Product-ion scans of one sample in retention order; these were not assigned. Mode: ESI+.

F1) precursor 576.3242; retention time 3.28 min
Ion m/z: 83.049, 102.091, 247.150, 251.145, 265.159, 275.143, 293.154, 294.157, 295.164, 311.164, 312.170, 353.172, 381.206, 382.213, 393.203, 394.210, 411.213, 453.226
height: 122, 43, 41, 25, 93, 99, 1000, 202, 30, 197, 46, 21, 74, 21, 164, 37, 35, 21

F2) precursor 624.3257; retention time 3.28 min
Ion m/z: 83.049, 225.130, 247.149, 251.145, 265.159, 275.144, 293.154, 294.157, 295.161, 311.166, 312.168, 353.174, 365.211, 375.194, 393.205, 394.209, 411.214, 429.204
height: 156, 22, 55, 22, 79, 106, 1000, 220, 23, 175, 34, 20, 24, 25, 159, 42, 62, 32

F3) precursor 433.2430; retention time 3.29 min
Ion m/z: 147.080, 185.133, 199.112, 209.095, 215.109, 223.114, 227.143, 237.126, 241.122, 251.179, 255.139, 255.177, 269.190, 270.195, 279.174, 280.181, 297.185, 298.189
height: 31, 27, 24, 25, 48, 40, 38, 58, 37, 44, 77, 43, 494, 95, 262, 70, 1000, 204

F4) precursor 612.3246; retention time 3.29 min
Ion m/z: 121.065, 247.147, 265.159, 275.143, 276.145, 283.165, 293.154, 294.157, 295.162, 311.164, 312.166, 353.176, 353.216, 363.192, 381.204, 382.207, 399.214, 429.205
height: 23, 56, 108, 121, 22, 22, 1000, 253, 28, 253, 46, 27, 40, 22, 128, 34, 39, 48

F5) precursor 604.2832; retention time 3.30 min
Ion m/z: 95.013, 161.096, 187.113, 201.129, 225.128, 229.160, 239.144, 249.164, 267.175, 277.158, 285.185, 295.169, 313.179, 314.186, 355.189, 373.200, 527.228, 528.231
height: 308, 205, 146, 166, 197, 162, 220, 224, 733, 215, 349, 880, 723, 153, 226, 212, 1000, 374

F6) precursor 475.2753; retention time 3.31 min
Ion m/z: 159.042, 211.110, 225.128, 239.179, 253.130, 253.163, 257.122, 267.171, 277.160, 295.169, 296.172, 297.179, 313.181, 337.178, 338.181, 355.190, 383.221, 473.229
height: 31, 20, 15, 23, 26, 12, 22, 71, 58, 1000, 204, 43, 57, 104, 28, 96, 14, 37

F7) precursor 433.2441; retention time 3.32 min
Ion m/z: 185.097, 209.096, 209.134, 215.107, 223.113, 227.143, 237.129, 241.125, 251.179, 255.139, 255.175, 269.191, 270.194, 279.175, 280.177, 297.185, 298.188, 299.194
height: 25, 34, 30, 45, 33, 43, 47, 49, 48, 90, 49, 554, 96, 303, 47, 1000, 247, 27

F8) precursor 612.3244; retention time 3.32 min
Ion m/z: 247.147, 251.144, 265.158, 266.160, 275.142, 276.149, 283.172, 293.154, 294.158, 311.165, 312.167, 353.212, 363.192, 381.205, 382.208, 399.216, 429.204, 441.229
height: 32, 30, 91, 37, 126, 22, 31, 1000, 243, 246, 61, 37, 33, 147, 33, 51, 32, 23

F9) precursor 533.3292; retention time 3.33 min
Ion m/z: 93.069, 159.042, 188.123, 201.090, 249.164, 267.170, 295.170, 295.209, 296.171, 297.182, 313.179, 337.179, 338.184, 355.195, 473.230, 474.235, 475.226, 531.310
height: 62, 79, 61, 47, 51, 55, 1000, 93, 84, 59, 156, 564, 87, 111, 688, 247, 50, 108

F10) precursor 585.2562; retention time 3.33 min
Ion m/z: 105.033, 147.082, 159.082, 225.127, 251.145, 255.173, 265.160, 266.163, 275.144, 283.170, 284.172, 293.154, 294.157, 295.170, 311.163, 312.168, 313.174, 585.248
height: 247, 105, 85, 121, 87, 114, 583, 122, 90, 632, 163, 580, 118, 126, 1000, 223, 102, 260

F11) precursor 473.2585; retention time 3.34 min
Ion m/z: 159.044, 171.067, 172.065, 239.173, 249.170, 250.168, 253.121, 267.173, 277.161, 278.170, 295.169, 296.173, 297.183, 313.182, 337.177, 338.181, 355.189, 413.278
height: 117, 35, 23, 24, 93, 26, 36, 117, 91, 43, 1000, 266, 25, 82, 383, 79, 151, 37

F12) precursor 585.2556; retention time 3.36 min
Ion m/z: 105.033, 223.112, 225.128, 237.166, 247.147, 251.144, 255.175, 265.158, 266.161, 275.145, 283.169, 284.174, 293.155, 294.155, 295.168, 311.164, 312.167, 433.198
height: 255, 123, 93, 78, 96, 108, 119, 578, 128, 135, 664, 109, 580, 126, 126, 1000, 222, 77

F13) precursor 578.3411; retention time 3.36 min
Ion m/z: 83.049, 85.064, 247.148, 251.144, 265.161, 275.142, 276.149, 283.169, 293.154, 294.157, 295.161, 311.164, 312.168, 367.224, 381.207, 393.210, 395.221, 396.223
height: 37, 29, 48, 31, 87, 104, 26, 28, 1000, 268, 40, 250, 61, 34, 59, 25, 121, 27

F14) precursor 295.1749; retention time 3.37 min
Ion m/z: 105.072, 161.097, 162.101, 175.111, 183.118, 188.123, 203.106, 221.118, 222.122, 225.126, 237.127, 249.162, 267.178, 269.194, 277.174, 279.183, 279.194, 295.171
height: 86, 1000, 138, 90, 134, 84, 681, 782, 161, 123, 87, 86, 169, 102, 234, 106, 90, 338

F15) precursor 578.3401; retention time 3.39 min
Ion m/z: 83.049, 247.148, 265.159, 275.144, 276.143, 283.171, 293.154, 294.157, 295.160, 311.164, 312.167, 353.176, 367.225, 381.203, 393.206, 395.221, 396.224, 413.228
height: 29, 41, 89, 120, 21, 22, 1000, 248, 38, 219, 36, 19, 21, 85, 28, 120, 43, 19

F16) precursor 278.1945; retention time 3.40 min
Ion m/z: 84.081, 91.054, 105.069, 117.070, 149.023, 155.089, 159.115, 161.096, 179.085, 191.087, 205.102, 221.118, 233.133, 234.131, 235.168, 236.168, 259.173, 278.191
height: 17, 84, 67, 111, 154, 40, 14, 14, 31, 57, 16, 52, 302, 28, 52, 17, 14, 1000

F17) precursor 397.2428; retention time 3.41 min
Ion m/z: 209.097, 209.134, 213.128, 215.108, 223.112, 224.117, 227.145, 237.128, 241.123, 251.180, 255.139, 255.172, 269.191, 270.193, 279.175, 280.180, 297.186, 298.189
height: 34, 40, 30, 57, 43, 35, 55, 73, 67, 44, 114, 54, 522, 113, 277, 78, 1000, 219

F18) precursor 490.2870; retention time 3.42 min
Ion m/z: 83.049, 225.131, 267.176, 277.160, 295.170, 296.172, 297.177, 311.165, 313.181, 314.180, 355.190, 356.194, 395.220, 397.237, 455.243
height: 31, 16, 41, 27, 1000, 205, 15, 19, 68, 13, 171, 42, 25, 11, 12

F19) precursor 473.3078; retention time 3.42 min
Ion m/z: 159.041, 171.066, 207.115, 225.134, 239.172, 249.163, 249.188, 267.178, 277.157, 283.185, 293.151, 295.168, 296.171, 297.187, 313.180, 337.177, 338.178, 339.188
height: 251, 89, 48, 56, 49, 145, 48, 57, 107, 45, 46, 1000, 241, 121, 45, 722, 183, 49

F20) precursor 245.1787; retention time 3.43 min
Ion m/z: 71.086, 91.043, 115.042, 133.048, 167.121, 170.094, 180.177, 181.123, 184.979, 185.986, 193.163, 198.997, 210.199, 211.165, 222.066, 227.200, 228.229, 229.202
height: 156, 61, 1000, 604, 60, 62, 58, 47, 44, 67, 56, 35, 61, 48, 63, 104, 79, 43

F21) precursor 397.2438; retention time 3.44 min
Ion m/z: 147.081, 209.097, 209.132, 213.127, 215.107, 223.111, 227.143, 237.129, 241.124, 251.180, 255.140, 255.176, 269.191, 270.195, 279.175, 280.178, 297.185, 298.189
height: 33, 33, 48, 34, 54, 56, 57, 75, 56, 59, 90, 42, 559, 94, 320, 61, 1000, 247

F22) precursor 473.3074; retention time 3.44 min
Ion m/z: 159.041, 171.069, 225.127, 249.161, 250.163, 262.142, 267.177, 277.166, 293.162, 295.169, 296.172, 297.182, 313.182, 337.174, 338.173, 355.188, 383.220, 413.263
height: 105, 88, 38, 101, 43, 58, 41, 117, 42, 1000, 345, 95, 50, 438, 82, 124, 41, 42

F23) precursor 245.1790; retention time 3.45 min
Ion m/z: 71.096, 73.028, 99.081, 115.039, 122.095, 123.121, 133.051, 157.104, 163.110, 175.145, 186.190, 191.187, 202.048, 204.062, 204.958, 210.164, 211.142, 239.060
height: 66, 240, 59, 1000, 76, 80, 320, 63, 50, 61, 64, 63, 92, 68, 106, 66, 57, 66

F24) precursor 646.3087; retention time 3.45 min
Ion m/z: 105.033, 237.165, 247.149, 251.139, 265.158, 275.144, 276.146, 283.168, 293.154, 294.157, 311.165, 312.169, 387.193, 397.180, 415.189, 416.194, 429.203, 433.199
height: 352, 23, 64, 22, 126, 138, 21, 25, 1000, 211, 137, 47, 27, 26, 199, 52, 40, 58

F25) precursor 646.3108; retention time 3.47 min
Ion m/z: 105.034, 247.148, 251.142, 265.158, 275.144, 276.152, 293.154, 294.158, 295.158, 311.164, 312.170, 353.181, 355.166, 387.193, 415.189, 416.197, 429.205, 433.202
height: 364, 66, 26, 104, 94, 24, 1000, 199, 34, 194, 42, 27, 36, 25, 167, 49, 46, 48

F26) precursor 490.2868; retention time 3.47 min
Ion m/z: 83.049, 225.130, 267.175, 277.163, 295.170, 296.173, 297.183, 311.162, 313.179, 314.189, 355.189, 355.232, 356.194, 395.227
height: 37, 21, 52, 27, 1000, 205, 25, 23, 56, 15, 164, 12, 37, 22

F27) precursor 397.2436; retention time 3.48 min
Ion m/z: 147.080, 209.096, 209.135, 213.128, 215.108, 223.114, 227.144, 237.129, 241.125, 251.180, 255.138, 255.175, 269.190, 270.194, 279.174, 280.177, 297.185, 298.189
height: 33, 37, 44, 33, 55, 52, 51, 61, 60, 70, 106, 51, 554, 122, 327, 67, 1000, 256

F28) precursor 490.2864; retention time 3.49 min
Ion m/z: 83.049, 225.128, 257.114, 267.175, 277.158, 293.152, 295.170, 296.173, 296.214, 297.181, 311.161, 312.162, 313.178, 314.187, 355.189, 356.193, 395.219, 455.246
height: 20, 18, 15, 47, 35, 12, 1000, 270, 11, 40, 18, 11, 53, 14, 198, 36, 33, 21

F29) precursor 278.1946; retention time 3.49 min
Ion m/z: 84.080, 91.054, 105.070, 117.071, 129.068, 149.024, 155.087, 159.115, 161.097, 178.081, 191.087, 205.107, 221.119, 233.132, 233.170, 234.134, 235.168, 237.122
height: 39, 194, 372, 507, 61, 442, 108, 40, 49, 53, 127, 43, 176, 1000, 43, 180, 216, 45

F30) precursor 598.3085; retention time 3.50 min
Ion m/z: 105.034, 223.113, 247.153, 265.157, 275.142, 276.148, 293.154, 294.158, 295.159, 311.164, 312.166, 381.205, 382.206, 387.194, 397.179, 415.189, 416.192, 433.200
height: 334, 27, 59, 91, 97, 35, 1000, 204, 32, 133, 40, 91, 27, 32, 26, 120, 31, 35

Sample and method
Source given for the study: eudicotyledons
Instrument: Maxis II q-TOF
Preparation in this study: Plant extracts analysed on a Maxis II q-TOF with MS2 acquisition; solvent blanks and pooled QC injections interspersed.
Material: stem
Project: Various plant parts
Accession: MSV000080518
